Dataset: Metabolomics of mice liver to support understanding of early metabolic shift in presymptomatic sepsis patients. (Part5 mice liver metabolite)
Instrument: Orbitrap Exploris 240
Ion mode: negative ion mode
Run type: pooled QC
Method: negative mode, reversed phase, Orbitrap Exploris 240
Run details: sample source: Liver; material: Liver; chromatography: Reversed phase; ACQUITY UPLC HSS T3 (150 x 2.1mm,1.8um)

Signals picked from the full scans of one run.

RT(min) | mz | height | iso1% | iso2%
11.76 | 673.742 | 4.9e4 | - | -
11.78 | 372.901 | 4.3e4 | - | -
11.79 | 793.690 | 4.3e4 | - | -
11.80 | 358.841 | 4.4e4 | - | -
11.80 | 250.884 | 3.9e4 | - | -
11.82 | 265.148 | 4.6e4 | - | -
11.82 | 178.960 | 4.3e4 | - | -
11.83 | 468.816 | 3.9e4 | - | -
11.84 | 778.710 | 4.8e4 | - | -
11.84 | 124.891 | 4.8e4 | - | -
11.84 | 519.778 | 3.9e4 | - | -
11.85 | 98.939 | 1.7e5 | - | -
11.85 | 145.923 | 1.4e5 | - | -
11.85 | 163.897 | 1.4e5 | - | -
11.85 | 83.931 | 1.0e5 | - | -
11.85 | 201.867 | 5.7e4 | - | -
11.85 | 142.929 | 5.1e4 | - | -
11.85 | 350.858 | 4.2e4 | - | -
11.86 | 223.901 | 1.5e5 | - | -
11.86 | 251.914 | 5.1e4 | - | -
11.86 | 290.890 | 4.3e4 | - | -
11.86 | 342.825 | 4.1e4 | - | -
11.86 | 182.902 | 4.1e4 | - | -
11.86 | 421.843 | 4.0e4 | - | -
11.86 | 292.883 | 3.9e4 | - | -
11.88 | 102.933 | 8.4e4 | - | -
11.88 | 557.871 | 4.3e4 | - | -
11.88 | 672.780 | 4.2e4 | - | -
11.88 | 285.853 | 3.8e4 | - | -
11.90 | 146.884 | 4.8e4 | - | -
11.91 | 200.859 | 1.4e5 | - | -
11.91 | 550.799 | 4.7e4 | - | -
11.91 | 136.892 | 4.2e4 | - | -
11.91 | 482.811 | 4.1e4 | - | -
11.91 | 544.819 | 4.0e4 | - | -
11.93 | 102.933 | 6.8e4 | - | -
11.94 | 349.867 | 5.5e4 | - | -
11.94 | 357.922 | 4.3e4 | - | -
11.96 | 104.929 | 4.7e4 | - | -
11.96 | 390.873 | 4.6e4 | - | -
11.96 | 209.919 | 3.8e4 | - | -
11.98 | 191.946 | 3.8e4 | - | -
11.98 | 130.984 | 3.7e4 | - | -
12.01 | 342.854 | 5.0e4 | - | -
12.01 | 257.920 | 3.9e4 | - | -
12.02 | 102.934 | 7.8e4 | - | -
12.02 | 212.921 | 6.0e4 | - | -
12.02 | 171.947 | 4.2e4 | - | -
12.03 | 200.859 | 1.7e5 | - | -
12.03 | 219.951 | 1.3e5 | - | -
12.03 | 338.874 | 1.1e5 | - | -
12.03 | 212.911 | 1.0e5 | - | -
12.03 | 241.914 | 9.4e4 | - | -
12.03 | 412.192 | 8.3e4 | - | -
12.03 | 183.856 | 8.0e4 | - | -
12.03 | 406.862 | 7.2e4 | - | -
12.03 | 132.923 | 7.1e4 | - | -
12.03 | 350.858 | 7.0e4 | - | -
12.03 | 199.851 | 6.0e4 | - | -
12.03 | 158.939 | 5.7e4 | - | -
12.03 | 235.827 | 5.3e4 | - | -
12.03 | 312.837 | 5.2e4 | - | -
12.03 | 356.129 | 5.1e4 | - | -
12.03 | 244.884 | 4.8e4 | - | -
12.03 | 561.865 | 4.3e4 | - | -
12.03 | 262.858 | 4.2e4 | - | -
12.03 | 527.808 | 4.1e4 | - | -
12.03 | 191.937 | 4.1e4 | - | -
12.03 | 186.934 | 3.8e4 | - | -
12.04 | 223.902 | 1.3e5 | - | -
12.04 | 500.785 | 9.1e4 | - | -
12.04 | 597.790 | 4.2e4 | - | -
12.04 | 89.941 | 4.1e4 | - | -
12.04 | 230.905 | 3.8e4 | - | -
12.05 | 305.861 | 6.2e4 | - | -
12.05 | 463.890 | 3.8e4 | - | -
12.08 | 452.923 | 3.8e4 | - | -
12.10 | 346.863 | 4.6e4 | - | -
12.10 | 176.949 | 4.4e4 | - | -
12.14 | 244.884 | 3.7e4 | - | -
12.15 | 256.868 | 4.4e4 | - | -
12.17 | 265.148 | 4.2e4 | - | -
12.17 | 304.916 | 4.0e4 | - | -
12.17 | 365.884 | 3.9e4 | - | -
12.18 | 200.859 | 7.3e4 | - | -
12.18 | 350.858 | 4.1e4 | - | -
12.19 | 223.902 | 1.3e5 | - | -
12.19 | 218.952 | 4.0e4 | - | -
12.19 | 259.872 | 3.9e4 | - | -
12.20 | 102.934 | 8.2e4 | - | -
12.20 | 606.039 | 6.8e4 | - | -
12.22 | 507.876 | 4.0e4 | - | -
12.23 | 318.798 | 4.0e4 | - | -
12.24 | 219.951 | 1.2e5 | - | -
12.24 | 624.755 | 4.4e4 | - | -
12.24 | 257.920 | 4.4e4 | - | -
12.24 | 203.074 | 3.8e4 | - | -
12.26 | 793.690 | 4.7e4 | - | -
12.26 | 216.870 | 4.6e4 | - | -
12.26 | 251.938 | 4.3e4 | - | -
12.27 | 141.936 | 4.1e4 | - | -
12.28 | 308.864 | 4.4e4 | - | -
12.29 | 102.934 | 7.6e4 | - | -
12.32 | 210.867 | 6.4e4 | - | -
12.34 | 224.909 | 4.2e4 | - | -
12.34 | 464.803 | 3.9e4 | - | -
12.35 | 372.900 | 3.8e4 | - | -
12.36 | 452.923 | 4.6e4 | - | -
12.37 | 462.878 | 7.9e4 | - | -
12.37 | 598.854 | 4.2e4 | - | -
12.37 | 101.981 | 3.8e4 | - | -
12.38 | 191.932 | 5.4e4 | - | -
12.38 | 384.935 | 4.5e4 | - | -
12.38 | 418.846 | 3.9e4 | - | -
12.39 | 145.925 | 4.7e4 | - | -
12.40 | 147.942 | 3.9e4 | - | -
12.43 | 178.904 | 4.6e4 | - | -
12.45 | 464.164 | 5.1e4 | - | -
12.45 | 538.801 | 3.8e4 | - | -
12.46 | 754.739 | 5.1e4 | - | -
12.46 | 518.831 | 4.0e4 | - | -
12.46 | 294.880 | 3.8e4 | - | -
12.47 | 172.894 | 4.0e4 | - | -
12.47 | 290.890 | 3.8e4 | - | -
12.48 | 162.934 | 3.9e4 | - | -
12.50 | 285.853 | 4.0e4 | - | -
12.52 | 223.902 | 1.4e5 | - | -
12.52 | 158.939 | 4.9e4 | - | -
12.52 | 251.915 | 4.4e4 | - | -
12.52 | 201.867 | 4.3e4 | - | -
12.52 | 173.876 | 3.8e4 | - | -
12.53 | 102.934 | 7.1e4 | - | -
12.54 | 426.829 | 3.9e4 | - | -
12.56 | 597.790 | 4.3e4 | - | -
12.56 | 350.858 | 4.1e4 | - | -
12.56 | 482.811 | 4.1e4 | - | -
12.56 | 228.897 | 3.9e4 | - | -
12.56 | 418.846 | 3.8e4 | - | -
12.57 | 219.951 | 1.2e5 | - | -
12.57 | 305.870 | 5.1e4 | - | -
12.57 | 204.018 | 4.4e4 | - | -
12.58 | 478.777 | 5.0e4 | - | -
12.59 | 500.785 | 5.7e4 | - | -
12.60 | 206.855 | 5.3e4 | - | -
12.61 | 538.801 | 4.5e4 | - | -
12.61 | 557.871 | 4.1e4 | - | -
12.63 | 451.808 | 3.9e4 | - | -
12.69 | 115.921 | 2.4e5 | - | -
12.69 | 99.926 | 2.1e5 | - | -
12.69 | 130.937 | 1.7e5 | - | -
12.69 | 134.895 | 1.2e5 | - | -
12.69 | 83.931 | 1.2e5 | - | -
12.69 | 200.859 | 9.9e4 | - | -
12.69 | 127.942 | 6.9e4 | - | -
12.69 | 165.894 | 4.4e4 | - | -
12.69 | 171.947 | 4.3e4 | - | -
12.69 | 235.827 | 4.1e4 | - | -
12.69 | 312.836 | 4.0e4 | - | -
12.69 | 136.892 | 3.8e4 | - | -
12.70 | 778.712 | 3.9e4 | - | -
12.70 | 173.876 | 3.8e4 | - | -
12.71 | 102.934 | 8.0e4 | - | -
12.71 | 257.920 | 3.8e4 | - | -
12.72 | 219.951 | 1.2e5 | - | -
12.72 | 274.960 | 5.3e4 | - | -
12.72 | 166.994 | 4.0e4 | - | -
12.72 | 147.935 | 4.0e4 | - | -
12.72 | 324.908 | 3.8e4 | - | -
12.75 | 199.887 | 5.3e4 | - | -
12.75 | 160.893 | 4.2e4 | - | -
12.75 | 464.803 | 3.7e4 | - | -
12.78 | 418.846 | 3.8e4 | - | -
12.79 | 223.901 | 1.3e5 | - | -
12.79 | 667.704 | 4.1e4 | - | -
12.81 | 355.849 | 3.9e4 | - | -
12.83 | 365.884 | 4.1e4 | - | -
12.83 | 522.776 | 3.8e4 | - | -
12.85 | 241.914 | 8.2e4 | - | -
12.85 | 199.851 | 4.1e4 | - | -
12.85 | 325.906 | 3.9e4 | - | -
12.87 | 339.807 | 4.9e4 | - | -
12.87 | 186.934 | 3.8e4 | - | -
12.91 | 462.878 | 7.5e4 | - | -
12.91 | 289.895 | 4.2e4 | - | -
12.91 | 178.961 | 4.2e4 | - | -
12.92 | 266.896 | 4.6e4 | - | -
12.93 | 451.808 | 4.8e4 | - | -
12.93 | 550.799 | 4.6e4 | - | -
12.93 | 204.974 | 3.9e4 | - | -
12.93 | 191.946 | 3.9e4 | - | -
12.93 | 193.840 | 3.8e4 | - | -
12.95 | 390.873 | 4.9e4 | - | -
12.97 | 200.859 | 1.9e5 | - | -
12.97 | 262.858 | 5.0e4 | - | -
12.97 | 142.929 | 4.0e4 | - | -
12.97 | 320.833 | 3.9e4 | - | -
12.98 | 223.902 | 1.3e5 | - | -
12.99 | 288.936 | 4.6e4 | - | -
13.01 | 235.827 | 4.6e4 | - | -
13.01 | 319.890 | 4.3e4 | - | -
13.01 | 487.170 | 3.9e4 | - | -
13.01 | 216.870 | 3.8e4 | - | -
13.02 | 454.135 | 1.9e5 | 27 | 67
13.02 | 464.164 | 1.7e5 | 36 | 28
13.02 | 474.192 | 1.1e5 | - | -
13.02 | 536.166 | 4.8e4 | - | -
13.02 | 171.947 | 4.4e4 | - | -
13.03 | 477.141 | 6.0e4 | - | -
13.03 | 766.053 | 4.5e4 | - | -
13.03 | 672.779 | 3.8e4 | - | -
13.05 | 131.944 | 3.8e4 | - | -
13.07 | 219.951 | 1.5e5 | - | -
13.07 | 544.818 | 4.1e4 | - | -
13.08 | 114.949 | 4.2e4 | - | -
13.09 | 102.933 | 8.6e4 | - | -
13.09 | 257.920 | 4.1e4 | - | -
13.11 | 206.855 | 4.3e4 | - | -
13.11 | 256.867 | 3.7e4 | - | -
13.14 | 500.784 | 4.4e4 | - | -
13.15 | 99.926 | 2.5e5 | - | -
13.15 | 319.890 | 4.4e4 | - | -
13.15 | 346.864 | 4.1e4 | - | -
13.16 | 223.901 | 1.2e5 | - | -
13.16 | 175.962 | 7.3e4 | - | -
13.16 | 212.921 | 5.3e4 | - | -
13.16 | 793.690 | 3.8e4 | - | -
13.17 | 102.934 | 7.7e4 | - | -
13.17 | 306.908 | 3.8e4 | - | -
13.18 | 349.903 | 3.9e4 | - | -
13.19 | 200.859 | 1.2e5 | - | -
13.19 | 201.867 | 4.0e4 | - | -
13.19 | 142.929 | 3.9e4 | - | -
13.19 | 199.851 | 3.8e4 | - | -
13.20 | 297.925 | 4.5e4 | - | -
13.21 | 224.909 | 4.4e4 | - | -
13.21 | 285.853 | 4.3e4 | - | -
13.22 | 414.851 | 4.3e4 | - | -
13.22 | 266.896 | 4.2e4 | - | -
13.22 | 262.858 | 3.9e4 | - | -
13.25 | 597.790 | 4.1e4 | - | -
13.27 | 257.920 | 4.0e4 | - | -
13.29 | 321.872 | 4.5e4 | - | -
13.30 | 518.831 | 4.5e4 | - | -
13.30 | 188.888 | 4.3e4 | - | -
13.31 | 276.896 | 4.0e4 | - | -
13.33 | 455.786 | 3.8e4 | - | -
13.34 | 218.952 | 4.0e4 | - | -
13.36 | 200.859 | 1.3e5 | - | -
13.36 | 312.836 | 5.0e4 | - | -
13.36 | 474.781 | 4.4e4 | - | -
13.36 | 178.961 | 4.3e4 | - | -
13.38 | 463.890 | 4.4e4 | - | -
13.39 | 748.723 | 3.9e4 | - | -
13.40 | 147.939 | 3.9e4 | - | -
13.43 | 598.854 | 4.5e4 | - | -
13.43 | 318.798 | 3.8e4 | - | -
13.44 | 604.792 | 5.4e4 | - | -
13.47 | 218.952 | 4.9e4 | - | -
13.47 | 372.901 | 4.1e4 | - | -
13.47 | 754.739 | 3.9e4 | - | -
13.47 | 173.876 | 3.8e4 | - | -
13.48 | 678.796 | 3.9e4 | - | -
13.49 | 102.934 | 7.0e4 | - | -
13.49 | 624.754 | 4.2e4 | - | -
13.50 | 178.904 | 3.9e4 | - | -
13.50 | 349.867 | 3.9e4 | - | -
13.51 | 123.902 | 2.4e5 | - | -
13.51 | 176.949 | 4.3e4 | - | -
13.55 | 250.884 | 4.4e4 | - | -
13.55 | 306.924 | 4.0e4 | - | -
13.55 | 244.884 | 4.0e4 | - | -
13.58 | 98.939 | 2.7e5 | - | -
13.58 | 183.856 | 2.4e5 | - | -
13.58 | 212.911 | 2.4e5 | - | -
13.58 | 145.924 | 2.2e5 | - | -
13.58 | 134.895 | 2.0e5 | - | -
13.58 | 515.823 | 1.6e5 | - | -
13.58 | 102.932 | 1.4e5 | - | -
13.58 | 241.914 | 1.4e5 | - | -
13.58 | 83.931 | 1.3e5 | - | -
13.58 | 235.827 | 1.2e5 | - | -
13.58 | 175.962 | 8.0e4 | - | -
13.58 | 597.790 | 7.5e4 | - | -
13.58 | 350.858 | 7.2e4 | - | -
13.58 | 418.846 | 5.0e4 | - | -
13.58 | 367.877 | 4.3e4 | - | -
13.59 | 519.778 | 4.4e4 | - | -
13.63 | 561.865 | 6.1e4 | - | -
13.63 | 223.951 | 5.6e4 | - | -
13.63 | 176.949 | 4.3e4 | - | -
13.63 | 657.717 | 4.2e4 | - | -
13.63 | 294.880 | 4.0e4 | - | -
13.66 | 619.766 | 3.8e4 | - | -
13.67 | 672.780 | 3.9e4 | - | -
13.67 | 669.749 | 3.8e4 | - | -
13.68 | 342.854 | 4.0e4 | - | -
13.68 | 541.825 | 4.0e4 | - | -
13.71 | 160.893 | 4.9e4 | - | -
13.71 | 154.974 | 4.0e4 | - | -
13.71 | 384.874 | 3.9e4 | - | -
13.72 | 754.739 | 4.6e4 | - | -
13.72 | 302.874 | 4.6e4 | - | -
13.72 | 372.901 | 4.4e4 | - | -
13.72 | 149.004 | 4.3e4 | - | -
13.72 | 349.903 | 4.2e4 | - | -
13.73 | 104.929 | 4.9e4 | - | -
13.73 | 178.961 | 4.0e4 | - | -
13.74 | 278.890 | 5.2e4 | - | -
13.74 | 679.705 | 3.8e4 | - | -
13.75 | 527.808 | 4.3e4 | - | -
13.77 | 219.951 | 1.3e5 | - | -
13.77 | 224.909 | 4.1e4 | - | -
13.79 | 102.934 | 9.2e4 | - | -
13.79 | 673.742 | 5.3e4 | - | -
13.81 | 233.890 | 4.6e4 | - | -
13.81 | 147.942 | 3.9e4 | - | -
13.81 | 790.695 | 3.7e4 | - | -
13.82 | 89.941 | 5.2e4 | - | -
13.83 | 216.870 | 4.5e4 | - | -
13.83 | 218.952 | 4.4e4 | - | -
13.83 | 305.870 | 4.1e4 | - | -
13.84 | 102.934 | 8.3e4 | - | -
13.84 | 557.871 | 4.7e4 | - | -
13.84 | 657.717 | 4.7e4 | - | -
13.84 | 610.810 | 4.1e4 | - | -
13.86 | 304.915 | 4.4e4 | - | -
13.87 | 349.867 | 5.6e4 | - | -
13.87 | 672.779 | 4.0e4 | - | -
13.88 | 191.932 | 5.2e4 | - | -
13.88 | 522.776 | 4.3e4 | - | -
13.88 | 372.901 | 4.1e4 | - | -
13.89 | 223.902 | 2.0e5 | - | -
13.89 | 219.951 | 1.6e5 | - | -
13.89 | 251.915 | 4.9e4 | - | -
13.89 | 464.163 | 4.3e4 | - | -
13.89 | 292.883 | 4.3e4 | - | -
13.90 | 357.922 | 5.2e4 | - | -
13.90 | 519.778 | 4.6e4 | - | -
13.90 | 164.836 | 4.6e4 | - | -
13.90 | 324.835 | 3.8e4 | - | -
13.93 | 306.924 | 4.6e4 | - | -
13.94 | 338.874 | 1.5e5 | - | -
13.94 | 406.862 | 8.5e4 | - | -
13.94 | 235.827 | 8.0e4 | - | -
13.94 | 561.865 | 6.7e4 | - | -
13.94 | 201.866 | 6.3e4 | - | -
13.94 | 418.846 | 5.2e4 | - | -
13.94 | 552.795 | 5.0e4 | - | -
13.94 | 262.858 | 4.8e4 | - | -
13.94 | 482.811 | 4.7e4 | - | -
13.94 | 597.790 | 4.5e4 | - | -
13.94 | 342.825 | 4.5e4 | - | -
13.94 | 181.907 | 3.9e4 | - | -
13.94 | 307.893 | 3.8e4 | - | -
13.94 | 203.074 | 3.8e4 | - | -
13.95 | 156.895 | 4.6e4 | - | -
13.95 | 437.814 | 4.1e4 | - | -
13.95 | 204.974 | 3.9e4 | - | -
13.95 | 228.897 | 3.8e4 | - | -
13.97 | 466.795 | 4.2e4 | - | -
13.98 | 124.891 | 4.5e4 | - | -
13.98 | 478.777 | 4.4e4 | - | -
13.99 | 212.921 | 6.0e4 | - | -
13.99 | 199.899 | 5.6e4 | - | -
13.99 | 251.938 | 4.3e4 | - | -
13.99 | 147.935 | 4.1e4 | - | -
14.00 | 398.887 | 4.0e4 | - | -
14.02 | 339.807 | 4.4e4 | - | -
14.07 | 172.894 | 3.8e4 | - | -
14.10 | 266.896 | 3.9e4 | - | -
14.11 | 231.871 | 4.9e4 | - | -
14.11 | 265.148 | 4.0e4 | - | -
14.12 | 102.934 | 8.0e4 | - | -
14.12 | 244.884 | 5.9e4 | - | -
14.12 | 176.949 | 5.0e4 | - | -
14.13 | 162.934 | 4.8e4 | - | -
14.13 | 452.923 | 3.8e4 | - | -
14.18 | 312.837 | 5.2e4 | - | -
14.18 | 287.939 | 4.3e4 | - | -
14.18 | 544.818 | 4.2e4 | - | -
14.18 | 507.876 | 4.1e4 | - | -
14.18 | 259.872 | 3.9e4 | - | -
14.18 | 135.895 | 3.8e4 | - | -
14.18 | 225.799 | 3.8e4 | - | -
14.20 | 206.855 | 4.1e4 | - | -
14.20 | 525.771 | 4.0e4 | - | -
14.22 | 209.919 | 5.6e4 | - | -
14.22 | 462.877 | 5.5e4 | - | -
14.22 | 204.018 | 4.7e4 | - | -
14.22 | 164.836 | 4.2e4 | - | -
14.22 | 230.905 | 4.0e4 | - | -
14.24 | 500.785 | 4.5e4 | - | -
14.24 | 173.876 | 4.2e4 | - | -
14.24 | 86.947 | 4.2e4 | - | -
14.26 | 414.851 | 3.9e4 | - | -
14.27 | 168.836 | 4.6e4 | - | -
14.28 | 518.831 | 4.1e4 | - | -
14.28 | 421.843 | 3.8e4 | - | -
14.29 | 223.902 | 1.5e5 | - | -
14.29 | 519.778 | 4.5e4 | - | -
